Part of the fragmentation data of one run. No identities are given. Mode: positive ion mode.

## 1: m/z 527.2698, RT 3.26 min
70.0633,10 | 74.0586,2 | 86.0953,4 | 120.0787,11 | 169.0944,2 | 181.1063,3 | 187.1065,100 | 188.1085,8 | 192.0759,3 | 199.1040,2 | 209.1025,22 | 210.1065,2 | 229.1551,3 | 288.1511,4 | 298.1391,6 | 322.1864,27 | 323.1905,5 | 411.2205,4 | 445.2089,5 | 525.2869,40

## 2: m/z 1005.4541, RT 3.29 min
355.1945,6 | 383.1932,17 | 456.2084,9 | 484.2428,5 | 532.2431,100 | 533.2471,23 | 534.2480,15 | 535.2481,8 | 553.2537,5 | 555.2375,5 | 571.2763,5 | 633.2858,8 | 668.3193,5 | 686.2986,5 | 739.3162,7 | 740.3306,6 | 757.3356,16 | 758.3378,13 | 821.3767,7 | 838.4019,8 | 839.3912,11 | 840.3904,7 | 856.4061,53 | 857.4102,15 | 858.4038,8 | 865.2826,5 | 987.4402,7 | 1005.4570,97

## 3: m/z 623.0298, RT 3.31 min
329.9525,4 | 331.9515,8 | 351.9595,4 | 353.9565,4 | 393.9700,13 | 413.9782,10 | 415.9672,7 | 455.9886,17 | 457.9775,5 | 475.9942,11 | 477.9899,29 | 540.0042,80 | 541.0050,11 | 558.0178,23 | 623.0309,100

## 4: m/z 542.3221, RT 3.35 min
70.0619,10 | 86.0958,16 | 132.0999,7 | 166.0863,6 | 177.1103,8 | 185.1644,47 | 199.1037,11 | 199.1786,7 | 200.1382,6 | 213.1586,28 | 227.1020,13 | 229.1530,12 | 233.1492,7 | 263.1412,10 | 300.1550,7 | 316.1914,8 | 362.7180,11 | 376.7144,6 | 377.2208,11 | 395.2424,6 | 410.7271,7 | 436.2449,100 | 436.7494,55 | 437.2526,18 | 437.7483,7 | 454.2325,7 | 494.2157,6 | 539.2859,7

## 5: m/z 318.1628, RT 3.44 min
120.0786,7 | 124.0741,15 | 136.0744,10 | 150.0899,8 | 152.0682,9 | 166.0835,8 | 180.1005,100 | 181.1029,7 | 188.0687,8 | 194.0793,7 | 195.0880,13 | 196.0983,14 | 218.1407,8 | 226.0696,7 | 241.0974,24 | 242.1010,5 | 246.1343,14 | 255.1111,7 | 256.0955,11 | 257.1641,29 | 258.1693,6 | 273.1577,6 | 283.1009,7 | 283.1427,5 | 284.1093,7 | 301.1558,24 | 302.1579,5 | 303.1685,7

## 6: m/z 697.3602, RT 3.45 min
695.1471,1 | 697.3628,100

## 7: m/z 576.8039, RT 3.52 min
70.0648,9 | 74.0588,4 | 118.0854,5 | 120.0781,6 | 141.1000,14 | 169.0954,29 | 187.1050,4 | 189.1224,7 | 209.1034,16 | 215.1384,8 | 233.1634,4 | 286.1754,100 | 287.1783,14 | 298.1364,6 | 322.1863,27 | 323.1917,4 | 376.1917,4 | 387.2207,6 | 425.2160,10 | 425.7169,6 | 434.2234,4 | 447.2246,3 | 473.7409,4 | 474.2443,3 | 482.7455,5 | 518.2583,4 | 528.2430,4 | 546.2562,7

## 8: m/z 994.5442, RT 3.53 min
359.1578,2 | 734.4092,2 | 768.3783,100 | 769.3812,48 | 770.3806,8 | 771.3859,3 | 994.5475,50

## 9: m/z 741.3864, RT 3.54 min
133.0835,1 | 159.0931,1 | 183.1476,1 | 204.0847,1 | 215.1411,2 | 229.1537,1 | 237.1203,1 | 265.1123,1 | 285.1404,1 | 286.1787,1 | 303.1701,1 | 371.1684,1 | 453.2754,1 | 456.2314,1 | 552.2980,1 | 666.2790,1 | 725.2724,1 | 741.3889,100

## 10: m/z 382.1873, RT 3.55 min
69.0328,3 | 84.0811,3 | 120.0789,5 | 124.0743,7 | 129.1037,3 | 133.0829,5 | 138.0890,4 | 156.0763,2 | 159.0957,3 | 164.0698,3 | 180.1008,100 | 181.1037,5 | 182.1087,3 | 220.0292,2 | 226.0410,3 | 233.1048,2 | 259.1232,3 | 265.1031,2 | 303.1683,15 | 304.1691,4 | 305.1526,4 | 314.1595,2 | 347.1726,5 | 352.1863,2 | 375.1965,3 | 379.6858,4 | 380.1810,6 | 382.1889,60

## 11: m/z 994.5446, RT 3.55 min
303.1689,2 | 421.2852,2 | 671.3264,5 | 768.3777,100 | 769.3774,34 | 770.3768,12 | 771.3751,4 | 994.5488,58

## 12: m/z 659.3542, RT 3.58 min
70.0639,7 | 171.1081,8 | 202.0860,7 | 217.0846,7 | 228.0998,10 | 229.1549,100 | 230.1136,17 | 230.1547,8 | 246.1057,13 | 297.1194,8 | 303.1731,13 | 305.1464,9 | 315.1188,10 | 333.1372,13 | 334.1472,8 | 480.2596,7 | 493.2855,22 | 527.7808,8 | 528.3034,8 | 535.1634,9 | 536.8088,15 | 550.3215,8 | 611.3593,7 | 618.2715,10 | 639.2771,8 | 656.2664,7 | 657.3750,15 | 659.3554,42

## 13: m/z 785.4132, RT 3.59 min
133.0874,2 | 155.0690,1 | 180.1031,1 | 380.2070,1 | 500.2774,1 | 532.1199,1 | 622.0271,1 | 664.1522,1 | 765.4464,1 | 781.4620,1 | 785.4143,100

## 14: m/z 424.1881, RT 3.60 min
120.0784,4 | 124.0733,20 | 125.0782,4 | 138.0893,2 | 179.0933,2 | 180.1003,100 | 181.1048,13 | 303.1691,6

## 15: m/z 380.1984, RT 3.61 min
72.0791,3 | 79.0517,2 | 89.0589,4 | 99.0429,3 | 119.0843,2 | 120.0798,4 | 121.0899,2 | 124.0748,22 | 125.0755,3 | 134.0944,2 | 138.0889,4 | 166.0878,2 | 174.0740,2 | 180.1006,100 | 181.1035,18 | 182.1005,3 | 228.0326,2 | 229.0461,2 | 233.0781,2 | 260.1332,2 | 277.0913,2 | 286.0931,2 | 303.1737,4 | 365.1585,2

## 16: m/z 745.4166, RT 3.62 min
86.0954,1 | 110.0668,1 | 116.0681,1 | 126.0553,1 | 133.0844,1 | 134.0845,1 | 152.0680,1 | 177.1118,1 | 266.1566,1 | 273.1429,1 | 274.0988,1 | 285.1094,1 | 299.9976,1 | 366.1852,1 | 453.1617,1 | 635.1060,1 | 720.1497,1 | 741.3757,1 | 742.3900,5 | 743.3925,3 | 745.4188,100

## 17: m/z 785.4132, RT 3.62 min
129.1011,3 | 133.0792,2 | 170.0911,2 | 180.0980,3 | 302.1303,2 | 303.1710,2 | 385.2434,3 | 386.2428,3 | 395.1870,2 | 398.1357,2 | 431.1747,2 | 482.2022,3 | 561.1339,2 | 570.2574,2 | 692.0183,2 | 770.3151,2 | 785.4138,100

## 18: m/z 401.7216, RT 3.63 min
84.0807,32 | 86.0934,34 | 110.0708,97 | 125.0835,31 | 133.0825,39 | 156.0711,31 | 166.0805,46 | 173.1254,35 | 177.1151,37 | 180.1013,58 | 183.1120,30 | 200.1414,41 | 206.1168,41 | 244.1321,37 | 250.9321,32 | 253.0946,30 | 264.1443,32 | 277.1176,30 | 279.1296,100 | 282.1871,37 | 284.1598,31 | 311.0575,33 | 345.1213,29 | 357.1645,37 | 359.0941,34 | 382.1747,30 | 386.1315,31 | 391.1897,52

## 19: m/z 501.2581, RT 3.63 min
110.0693,10 | 120.0828,6 | 129.1004,6 | 133.0841,5 | 134.0845,4 | 143.1167,5 | 165.0551,5 | 166.0841,6 | 171.1110,6 | 201.1242,6 | 215.1364,6 | 217.1066,5 | 217.1340,8 | 229.1519,30 | 230.1545,5 | 245.1271,6 | 263.1346,5 | 287.1631,5 | 303.1771,5 | 328.2330,6 | 347.1264,7 | 463.1441,5 | 486.3036,6 | 498.2525,19 | 498.7477,6 | 499.2102,7 | 499.2461,10 | 501.2605,100

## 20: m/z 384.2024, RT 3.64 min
86.0948,6 | 89.0591,5 | 101.0682,5 | 102.0542,5 | 120.0853,5 | 124.0730,5 | 128.0705,5 | 133.0841,7 | 134.0938,5 | 136.0746,5 | 140.1033,6 | 142.0670,5 | 177.1089,5 | 180.0983,13 | 233.0832,5 | 258.1327,12 | 259.1358,14 | 260.1306,15 | 321.1179,5 | 335.0529,5 | 338.2127,5 | 339.1719,5 | 366.1824,5 | 367.0811,6 | 381.6971,6 | 382.1970,9 | 382.2340,11 | 384.2028,100

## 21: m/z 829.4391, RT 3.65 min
80.9483,1 | 134.0873,1 | 174.0828,1 | 178.1156,1 | 194.0883,1 | 205.1297,1 | 215.1352,1 | 229.1544,1 | 337.1777,1 | 359.1463,1 | 493.2206,1 | 516.2587,1 | 660.1924,1 | 808.4585,2 | 814.3016,1 | 826.4964,1 | 829.4413,100

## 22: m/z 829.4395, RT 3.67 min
87.0419,1 | 99.0455,1 | 134.0913,2 | 175.0993,2 | 205.1314,2 | 244.1242,1 | 381.1396,1 | 569.1727,2 | 604.3044,1 | 643.9968,2 | 649.8724,1 | 720.2423,1 | 808.4667,2 | 825.4276,2 | 825.8165,1 | 829.4417,100

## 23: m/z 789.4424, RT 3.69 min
116.0686,3 | 156.0751,2 | 229.1551,2 | 240.1459,2 | 358.1656,3 | 375.2205,2 | 415.2250,2 | 541.3535,2 | 543.7134,2 | 624.7922,2 | 739.3617,2 | 785.4125,4 | 786.2667,2 | 786.4173,2 | 789.4478,100

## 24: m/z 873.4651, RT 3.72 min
133.0853,3 | 254.1470,2 | 303.1644,2 | 455.2011,3 | 570.3239,2 | 614.3564,3 | 798.3875,2 | 869.5103,2 | 871.4289,2 | 873.4677,100

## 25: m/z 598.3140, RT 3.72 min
136.0740,39 | 159.0912,11 | 171.1482,68 | 187.1093,14 | 199.1435,100 | 229.1531,9 | 292.0933,26 | 293.0968,17 | 297.1281,10 | 300.1539,9 | 303.1722,11 | 344.1796,9 | 362.2061,15 | 409.2068,11 | 417.7138,52 | 418.2140,27 | 425.1676,9 | 499.2400,61 | 499.7470,30 | 500.2551,8 | 551.2922,14 | 567.2998,17 | 575.2826,24 | 575.7822,10 | 595.2514,9 | 595.3311,16 | 596.2814,8 | 596.3262,16

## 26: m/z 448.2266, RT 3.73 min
70.0662,2 | 89.0580,4 | 99.0410,4 | 120.0771,7 | 124.0740,3 | 125.0798,3 | 180.1010,4 | 181.1015,3 | 215.1336,2 | 217.1173,2 | 240.1458,3 | 262.1034,4 | 303.1700,2 | 304.1550,3 | 308.1134,17 | 309.1181,4 | 322.1442,3 | 323.1133,2 | 331.1673,3 | 341.0819,2 | 343.1606,3 | 417.6849,2 | 424.7820,2 | 437.2307,3 | 445.2173,5 | 445.7186,7 | 446.2198,4 | 448.2257,100

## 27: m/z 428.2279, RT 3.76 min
86.0943,9 | 89.0584,5 | 120.0810,5 | 144.0789,11 | 163.0338,5 | 167.0724,5 | 177.1126,7 | 217.1179,6 | 285.1497,5 | 291.1124,5 | 300.1361,5 | 301.1167,10 | 301.1539,6 | 303.1297,6 | 304.0867,5 | 304.1238,12 | 320.6566,5 | 334.1751,4 | 346.1240,4 | 358.2102,4 | 383.2488,4 | 392.1440,5 | 415.1310,5 | 425.7232,4 | 426.2136,6 | 428.2297,100

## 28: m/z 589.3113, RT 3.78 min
89.0585,3 | 120.0819,1 | 133.0848,3 | 155.0679,1 | 173.0789,1 | 177.1105,2 | 217.1016,1 | 229.1512,1 | 287.1470,2 | 303.1645,1 | 305.1571,1 | 318.1712,1 | 331.1697,1 | 349.1858,1 | 422.2015,2 | 423.2032,1 | 436.2290,1 | 472.3431,1 | 481.2700,1 | 559.2814,1 | 578.3257,1 | 579.3240,1 | 586.3035,20 | 586.8022,7 | 587.1987,1 | 587.3038,5 | 587.8068,1 | 589.3114,100

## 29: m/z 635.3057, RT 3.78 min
215.1371,2 | 343.1642,100 | 344.1693,25 | 345.1704,4 | 466.2283,4 | 467.2413,7 | 510.2231,9 | 511.2318,3 | 633.3385,7 | 635.3066,20

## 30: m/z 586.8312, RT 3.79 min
86.0940,24 | 87.0475,20 | 89.0572,49 | 120.0815,20 | 133.0835,100 | 137.0580,12 | 144.0802,16 | 155.0716,13 | 177.1111,32 | 217.1061,18 | 221.1392,18 | 229.1124,19 | 229.1502,14 | 239.1442,12 | 243.1214,22 | 261.1278,20 | 265.1600,18 | 287.1495,13 | 305.1604,23 | 349.1826,28 | 353.1894,14 | 393.2064,14 | 422.2081,22 | 437.2313,29 | 481.2636,13 | 559.2914,20 | 578.3216,15 | 585.2431,16

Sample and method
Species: Homo sapiens
Instrument: maXis
Preparation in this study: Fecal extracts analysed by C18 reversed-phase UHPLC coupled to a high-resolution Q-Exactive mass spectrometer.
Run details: material: feces; clinical group: ulcerative colitis
Study: IBD Severity Part 2 Human Samples
MassIVE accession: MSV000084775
